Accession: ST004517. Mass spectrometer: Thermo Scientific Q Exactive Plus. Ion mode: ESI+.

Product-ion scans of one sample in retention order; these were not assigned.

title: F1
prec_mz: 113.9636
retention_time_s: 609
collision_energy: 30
mz_values: [67.7807, 83.5963, 97.4228, 109.2318, 111.9841]
intensity_values: [100, 9, 40, 9, 11]

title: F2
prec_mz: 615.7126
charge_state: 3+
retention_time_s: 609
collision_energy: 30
mz_values: [131.0701, 133.0858, 147.0652, 177.1121, 199.1252, 221.1385, 604.0346, 604.3676, 604.7010, 615.7134]
intensity_values: [11, 100, 14, 54, 14, 24, 22, 20, 11, 15]

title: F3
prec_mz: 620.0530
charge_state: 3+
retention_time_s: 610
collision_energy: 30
mz_values: [133.0858, 155.0989, 177.1121, 199.1252, 207.6385, 221.1385, 229.6518, 243.1514, 251.6648, 265.1647]
intensity_values: [100, 10, 52, 18, 9, 32, 14, 16, 14, 9]

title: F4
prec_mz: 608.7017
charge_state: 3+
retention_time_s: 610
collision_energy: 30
mz_values: [131.0703, 133.0858, 146.0937, 155.0990, 168.1069, 177.1121, 199.1252, 221.1385, 243.1516, 283.1752]
intensity_values: [8, 100, 12, 22, 9, 65, 33, 36, 13, 8]

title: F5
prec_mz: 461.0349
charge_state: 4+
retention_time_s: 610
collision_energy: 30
mz_values: [133.0858, 146.0937, 155.0991, 164.1043, 168.1069, 177.1121, 199.1253, 221.1385, 243.1516, 265.1647]
intensity_values: [100, 12, 15, 7, 7, 57, 25, 34, 14, 9]

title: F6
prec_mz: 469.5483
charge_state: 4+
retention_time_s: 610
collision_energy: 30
mz_values: [133.0858, 146.0937, 155.0990, 177.1121, 199.1251, 221.1384, 221.6399, 229.6518, 243.1514, 265.1644]
intensity_values: [100, 13, 15, 60, 26, 35, 8, 11, 16, 13]

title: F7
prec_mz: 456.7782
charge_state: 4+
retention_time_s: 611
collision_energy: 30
mz_values: [133.0858, 146.0937, 155.0990, 164.1042, 168.1069, 177.1120, 199.1251, 221.1385, 243.1518, 283.1747]
intensity_values: [100, 15, 18, 8, 9, 56, 18, 21, 6, 8]

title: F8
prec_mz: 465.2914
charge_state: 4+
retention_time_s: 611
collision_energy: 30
mz_values: [133.0858, 146.0939, 155.0990, 177.1121, 199.1252, 221.1385, 221.6405, 229.6518, 243.1517, 265.1645]
intensity_values: [100, 11, 14, 65, 20, 36, 7, 7, 17, 10]

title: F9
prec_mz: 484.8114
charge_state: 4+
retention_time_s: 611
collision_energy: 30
mz_values: [146.0938, 155.0990, 177.1120, 199.1252, 221.1385, 229.6517, 243.1514, 251.6643, 265.1644, 285.5151]
intensity_values: [16, 24, 100, 46, 70, 23, 32, 22, 22, 15]

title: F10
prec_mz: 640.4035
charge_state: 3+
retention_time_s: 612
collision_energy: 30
mz_values: [133.0858, 177.1121, 199.1250, 221.1384, 229.6517, 243.1517, 251.6643, 634.7293, 635.0631, 640.4044]
intensity_values: [100, 49, 16, 31, 14, 13, 13, 29, 19, 20]

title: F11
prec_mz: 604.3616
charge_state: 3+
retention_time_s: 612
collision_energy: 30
mz_values: [131.0701, 133.0858, 155.0988, 175.0966, 177.1121, 199.1251, 221.1385, 229.6522, 243.1519, 265.1648]
intensity_values: [15, 100, 11, 9, 52, 20, 30, 8, 13, 8]

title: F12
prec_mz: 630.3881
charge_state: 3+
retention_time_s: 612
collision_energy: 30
mz_values: [131.0702, 133.0858, 147.0652, 177.1121, 199.1254, 221.1387, 229.6518, 618.7106, 619.0443, 630.3888]
intensity_values: [13, 100, 11, 53, 15, 22, 10, 22, 22, 22]

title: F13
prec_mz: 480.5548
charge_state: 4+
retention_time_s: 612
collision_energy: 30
mz_values: [133.0858, 146.0937, 155.0991, 177.1121, 199.1252, 221.1385, 229.6519, 243.1515, 251.6648, 265.1646]
intensity_values: [100, 13, 15, 62, 25, 40, 12, 17, 8, 11]

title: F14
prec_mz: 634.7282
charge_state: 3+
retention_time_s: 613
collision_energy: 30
mz_values: [133.0859, 155.0992, 177.1122, 199.1254, 221.1386, 229.6520, 243.1517, 251.6647, 265.1646, 273.6781]
intensity_values: [100, 11, 57, 20, 40, 17, 15, 15, 10, 10]

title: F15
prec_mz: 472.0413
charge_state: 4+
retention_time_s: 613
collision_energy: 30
mz_values: [133.0859, 146.0937, 155.0990, 168.1068, 177.1121, 199.1253, 221.1385, 243.1516, 265.1644, 283.1753]
intensity_values: [100, 14, 19, 8, 59, 26, 32, 13, 8, 8]

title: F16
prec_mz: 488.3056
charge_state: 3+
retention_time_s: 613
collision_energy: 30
mz_values: [102.0676, 117.0547, 124.0807, 133.0859, 177.1122, 193.0496, 199.1254, 221.1387, 237.0759, 243.1519]
intensity_values: [17, 12, 12, 100, 48, 21, 16, 30, 14, 12]

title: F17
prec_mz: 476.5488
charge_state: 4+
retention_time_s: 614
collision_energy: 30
mz_values: [133.0858, 149.0234, 155.0990, 177.1121, 193.0495, 199.1252, 221.1385, 237.0758, 238.0791, 243.1515]
intensity_values: [100, 14, 16, 60, 35, 22, 34, 71, 34, 16]

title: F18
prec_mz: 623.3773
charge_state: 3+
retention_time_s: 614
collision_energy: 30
mz_values: [133.0858, 146.0938, 155.0990, 164.1044, 177.1121, 199.1252, 221.1386, 243.1516, 265.1644, 283.1752]
intensity_values: [100, 11, 20, 8, 66, 36, 38, 14, 8, 8]

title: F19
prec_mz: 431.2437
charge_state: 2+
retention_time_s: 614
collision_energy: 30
mz_values: [89.0597, 110.0362, 133.0858, 193.0494, 237.0755, 281.1020, 295.1464, 325.1280, 369.1541, 414.2181]
intensity_values: [54, 100, 22, 21, 12, 22, 22, 21, 17, 19]

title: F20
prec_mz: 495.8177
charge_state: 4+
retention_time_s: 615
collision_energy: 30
mz_values: [146.0938, 155.0992, 177.1122, 199.1254, 221.1386, 229.6521, 243.1518, 251.6650, 265.1648, 487.5569]
intensity_values: [17, 22, 100, 39, 65, 24, 33, 18, 18, 16]

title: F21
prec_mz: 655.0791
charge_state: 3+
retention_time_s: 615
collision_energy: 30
mz_values: [155.0992, 177.1123, 199.1253, 221.1387, 229.6519, 251.6649, 649.4058, 649.7395, 650.0743, 655.0803]
intensity_values: [27, 100, 30, 55, 26, 27, 39, 54, 28, 27]

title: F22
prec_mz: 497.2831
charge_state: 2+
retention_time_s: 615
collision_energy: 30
mz_values: [73.0289, 87.0442, 89.0598, 133.0859, 149.0235, 177.1122, 193.0496, 221.1387, 237.0759, 238.0794]
intensity_values: [30, 22, 100, 58, 28, 22, 90, 11, 93, 12]

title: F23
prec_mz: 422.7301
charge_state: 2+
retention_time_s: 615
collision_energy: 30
mz_values: [88.0231, 89.0598, 110.0363, 133.0859, 193.0498, 273.1337, 281.1020, 295.1469, 325.1285, 369.1545]
intensity_values: [17, 74, 100, 31, 24, 15, 24, 15, 26, 20]

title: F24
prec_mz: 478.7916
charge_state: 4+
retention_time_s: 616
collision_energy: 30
mz_values: [133.0859, 146.0938, 155.0991, 164.1044, 168.1070, 177.1122, 199.1253, 221.1386, 265.1650, 283.1755]
intensity_values: [100, 16, 22, 8, 10, 61, 23, 26, 6, 8]

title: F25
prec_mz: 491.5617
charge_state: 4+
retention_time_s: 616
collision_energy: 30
mz_values: [146.0937, 155.0990, 177.1121, 199.1252, 207.6386, 221.1385, 229.6519, 243.1515, 251.6646, 265.1645]
intensity_values: [16, 26, 100, 41, 11, 64, 18, 28, 17, 20]

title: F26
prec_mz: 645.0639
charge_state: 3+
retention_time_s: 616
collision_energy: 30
mz_values: [133.0859, 147.0654, 177.1121, 199.1254, 221.1384, 633.3852, 633.7195, 634.0532, 639.7226, 645.0637]
intensity_values: [100, 14, 52, 14, 20, 16, 26, 14, 13, 20]

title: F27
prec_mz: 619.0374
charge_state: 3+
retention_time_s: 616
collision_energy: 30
mz_values: [131.0703, 133.0859, 147.0653, 155.0990, 175.0965, 177.1122, 199.1252, 221.1385, 243.1517, 265.1648]
intensity_values: [13, 100, 10, 11, 9, 53, 19, 33, 16, 12]

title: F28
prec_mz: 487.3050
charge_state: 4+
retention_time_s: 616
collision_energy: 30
mz_values: [146.0938, 155.0990, 177.1121, 199.1253, 221.1385, 221.6399, 243.1514, 251.6645, 265.1646, 283.1753]
intensity_values: [19, 29, 100, 44, 65, 12, 31, 14, 23, 13]

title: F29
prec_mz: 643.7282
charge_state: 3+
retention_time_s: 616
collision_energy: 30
mz_values: [133.0858, 146.0937, 155.0990, 177.1121, 199.1252, 221.1384, 229.6518, 243.1514, 265.1646, 283.1747]
intensity_values: [100, 8, 13, 55, 25, 39, 9, 17, 11, 8]

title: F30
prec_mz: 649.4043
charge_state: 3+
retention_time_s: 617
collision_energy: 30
mz_values: [155.0989, 177.1121, 199.1252, 207.6389, 221.1386, 229.6520, 243.1516, 251.6646, 265.1647, 273.6776]
intensity_values: [20, 100, 36, 19, 66, 31, 26, 26, 17, 17]

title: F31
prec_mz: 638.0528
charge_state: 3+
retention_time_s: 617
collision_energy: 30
mz_values: [133.0860, 146.0938, 155.0991, 164.1044, 177.1122, 199.1254, 221.1387, 243.1517, 265.1650, 283.1755]
intensity_values: [100, 10, 22, 7, 67, 35, 38, 15, 8, 8]

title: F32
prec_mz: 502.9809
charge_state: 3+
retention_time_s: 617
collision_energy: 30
mz_values: [124.0806, 133.0860, 155.0991, 177.1123, 199.1254, 221.1386, 229.6520, 243.1517, 251.6647, 265.1649]
intensity_values: [12, 100, 10, 54, 18, 30, 9, 14, 9, 10]

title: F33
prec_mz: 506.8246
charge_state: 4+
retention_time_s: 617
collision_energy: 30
mz_values: [146.0938, 155.0992, 177.1123, 199.1254, 221.1387, 229.6521, 243.1517, 251.6647, 265.1649, 498.5634]
intensity_values: [17, 29, 100, 41, 62, 19, 29, 16, 20, 15]

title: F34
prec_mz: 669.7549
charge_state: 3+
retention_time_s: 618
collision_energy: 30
mz_values: [177.1122, 199.1252, 221.1386, 229.6518, 251.6645, 273.6780, 664.0811, 664.4146, 664.7465, 669.7560]
intensity_values: [100, 29, 52, 32, 31, 25, 50, 82, 24, 47]

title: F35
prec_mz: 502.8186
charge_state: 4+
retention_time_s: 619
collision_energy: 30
mz_values: [146.0938, 155.0991, 177.1123, 199.1254, 221.1387, 229.6519, 243.1516, 251.6645, 265.1649, 273.6784]
intensity_values: [17, 22, 100, 41, 65, 21, 31, 17, 18, 14]

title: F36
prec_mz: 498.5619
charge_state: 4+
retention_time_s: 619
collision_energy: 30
mz_values: [149.0234, 155.0991, 177.1121, 193.0496, 199.1253, 221.1385, 237.0759, 238.0792, 243.1517, 265.1646]
intensity_values: [19, 24, 96, 46, 34, 59, 100, 43, 26, 19]

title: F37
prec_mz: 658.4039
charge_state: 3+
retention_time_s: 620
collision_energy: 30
mz_values: [146.0939, 155.0992, 177.1122, 199.1254, 221.1387, 229.6523, 243.1516, 251.6644, 265.1650, 283.1753]
intensity_values: [13, 22, 100, 40, 68, 15, 35, 13, 20, 13]

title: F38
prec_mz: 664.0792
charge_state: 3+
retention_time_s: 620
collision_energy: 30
mz_values: [155.0990, 177.1120, 199.1252, 207.6387, 221.1385, 229.6519, 243.1515, 251.6644, 265.1645, 273.6778]
intensity_values: [14, 100, 34, 18, 55, 27, 29, 27, 16, 19]

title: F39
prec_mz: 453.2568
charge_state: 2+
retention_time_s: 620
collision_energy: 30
mz_values: [89.0598, 110.0362, 133.0859, 193.0495, 281.1020, 295.1463, 317.1598, 325.1283, 369.1544, 436.2307]
intensity_values: [61, 100, 27, 22, 24, 16, 16, 21, 14, 20]

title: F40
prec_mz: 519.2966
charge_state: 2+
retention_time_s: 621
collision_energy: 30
mz_values: [73.0289, 87.0442, 89.0598, 110.0363, 133.0859, 149.0234, 177.1122, 193.0496, 237.0759, 238.0792]
intensity_values: [20, 18, 83, 12, 50, 26, 18, 100, 87, 9]

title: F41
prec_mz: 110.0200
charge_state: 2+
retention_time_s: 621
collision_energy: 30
mz_values: [59.7796, 83.5543, 91.0003, 97.4250]
intensity_values: [16, 15, 17, 100]

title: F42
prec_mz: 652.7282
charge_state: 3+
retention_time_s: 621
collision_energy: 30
mz_values: [146.0939, 155.0990, 164.1040, 175.0961, 177.1123, 199.1255, 199.6273, 221.1385, 243.1522, 283.1739]
intensity_values: [16, 28, 9, 11, 100, 45, 10, 55, 21, 11]

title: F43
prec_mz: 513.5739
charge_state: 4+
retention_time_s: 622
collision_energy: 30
mz_values: [146.0938, 155.0989, 177.1121, 199.1252, 221.1385, 229.6518, 243.1514, 251.6646, 265.1644, 273.6776]
intensity_values: [16, 23, 100, 34, 64, 18, 28, 18, 19, 14]

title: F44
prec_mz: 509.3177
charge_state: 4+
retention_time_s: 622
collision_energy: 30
mz_values: [146.0937, 155.0991, 168.1069, 177.1121, 199.1252, 221.1385, 229.6518, 243.1515, 265.1646, 283.1754]
intensity_values: [20, 26, 12, 100, 43, 67, 17, 31, 22, 12]

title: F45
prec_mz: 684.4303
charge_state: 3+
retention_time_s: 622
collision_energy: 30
mz_values: [177.1121, 199.1251, 221.1385, 229.6518, 251.6646, 273.6778, 678.7556, 679.0897, 679.4226, 684.4306]
intensity_values: [100, 28, 56, 27, 27, 25, 52, 67, 31, 51]

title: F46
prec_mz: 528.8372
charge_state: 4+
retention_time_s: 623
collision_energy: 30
mz_values: [146.0936, 155.0990, 177.1121, 199.1252, 221.1385, 229.6519, 243.1516, 251.6644, 265.1646, 273.6776]
intensity_values: [15, 18, 100, 38, 55, 26, 29, 19, 20, 16]

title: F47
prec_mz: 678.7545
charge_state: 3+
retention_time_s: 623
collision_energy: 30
mz_values: [155.0992, 177.1121, 199.1253, 207.6388, 221.1386, 229.6518, 243.1516, 251.6645, 265.1646, 273.6777]
intensity_values: [18, 100, 35, 16, 66, 27, 31, 22, 15, 15]

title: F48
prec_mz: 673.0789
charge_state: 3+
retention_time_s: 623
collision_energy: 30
mz_values: [155.0990, 177.1121, 199.1254, 221.1384, 229.6516, 243.1516, 251.6647, 265.1649, 283.1755, 668.7388]
intensity_values: [23, 100, 38, 63, 16, 27, 14, 21, 14, 15]

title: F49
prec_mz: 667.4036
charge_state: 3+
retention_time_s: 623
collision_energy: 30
mz_values: [146.0939, 155.0990, 168.1068, 175.0970, 177.1121, 199.1252, 221.1385, 243.1517, 265.1646, 283.1752]
intensity_values: [17, 26, 10, 9, 100, 46, 58, 20, 11, 10]

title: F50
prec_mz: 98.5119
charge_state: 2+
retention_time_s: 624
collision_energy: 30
mz_values: [55.0549, 57.9355, 67.8911, 72.9376, 79.0546, 81.0701, 87.0041, 90.9473, 113.9636, 131.9746]
intensity_values: [17, 16, 53, 17, 23, 100, 35, 14, 21, 14]

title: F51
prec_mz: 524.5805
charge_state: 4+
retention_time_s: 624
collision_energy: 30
mz_values: [155.0990, 177.1121, 193.0496, 199.1252, 221.1386, 229.6516, 237.0757, 243.1517, 251.6644, 265.1646]
intensity_values: [26, 100, 21, 35, 70, 23, 26, 30, 16, 18]

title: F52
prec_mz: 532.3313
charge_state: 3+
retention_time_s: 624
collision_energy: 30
mz_values: [117.0546, 124.0805, 133.0858, 177.1120, 193.0495, 199.1252, 205.1072, 221.1385, 237.0758, 243.1514]
intensity_values: [10, 11, 100, 46, 26, 11, 11, 27, 34, 12]

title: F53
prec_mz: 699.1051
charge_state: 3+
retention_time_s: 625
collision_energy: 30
mz_values: [177.1121, 199.1252, 221.1384, 229.6518, 251.6646, 273.6779, 693.4310, 693.7645, 694.0984, 699.1064]
intensity_values: [100, 28, 51, 31, 30, 27, 57, 68, 34, 67]

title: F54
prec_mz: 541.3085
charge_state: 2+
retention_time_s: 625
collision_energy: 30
mz_values: [87.0442, 89.0597, 110.0362, 133.0858, 149.0234, 177.1122, 193.0495, 237.0758, 238.0791, 532.7951]
intensity_values: [21, 88, 13, 50, 26, 19, 99, 100, 9, 10]

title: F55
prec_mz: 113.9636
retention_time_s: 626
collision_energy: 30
mz_values: [52.4752, 62.2023, 67.0073, 67.8575, 68.3064, 90.6496, 97.4248, 109.9840]
intensity_values: [10, 10, 11, 100, 10, 12, 41, 10]

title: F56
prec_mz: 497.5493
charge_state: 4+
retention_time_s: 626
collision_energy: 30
mz_values: [177.1122, 193.0496, 221.1388, 237.0760, 281.1023, 325.1281, 405.2123, 413.7252, 414.2271, 435.7388]
intensity_values: [100, 72, 44, 81, 62, 43, 41, 77, 44, 46]

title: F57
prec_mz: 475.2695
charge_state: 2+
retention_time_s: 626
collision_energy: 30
mz_values: [89.0597, 110.0362, 133.0858, 193.0495, 237.0756, 281.1019, 317.1598, 325.1282, 369.1546, 458.2433]
intensity_values: [63, 100, 30, 20, 14, 25, 12, 22, 15, 18]

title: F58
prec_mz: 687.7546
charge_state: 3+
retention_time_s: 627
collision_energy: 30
mz_values: [155.0990, 175.0966, 177.1120, 199.1252, 221.1385, 229.6517, 243.1514, 251.6650, 283.1761, 683.4144]
intensity_values: [21, 15, 100, 40, 74, 18, 32, 17, 15, 24]

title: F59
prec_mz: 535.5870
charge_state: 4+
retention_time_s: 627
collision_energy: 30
mz_values: [155.0993, 177.1122, 199.1254, 221.1385, 221.6401, 229.6518, 243.1516, 251.6650, 265.1644, 273.6780]
intensity_values: [15, 100, 32, 63, 13, 24, 32, 19, 15, 14]

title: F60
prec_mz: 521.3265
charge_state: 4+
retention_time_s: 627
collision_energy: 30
mz_values: [146.0939, 155.0992, 175.0968, 177.1122, 199.1253, 221.1387, 229.6520, 243.1517, 251.6648, 265.1651]
intensity_values: [18, 23, 16, 100, 38, 57, 14, 23, 13, 17]
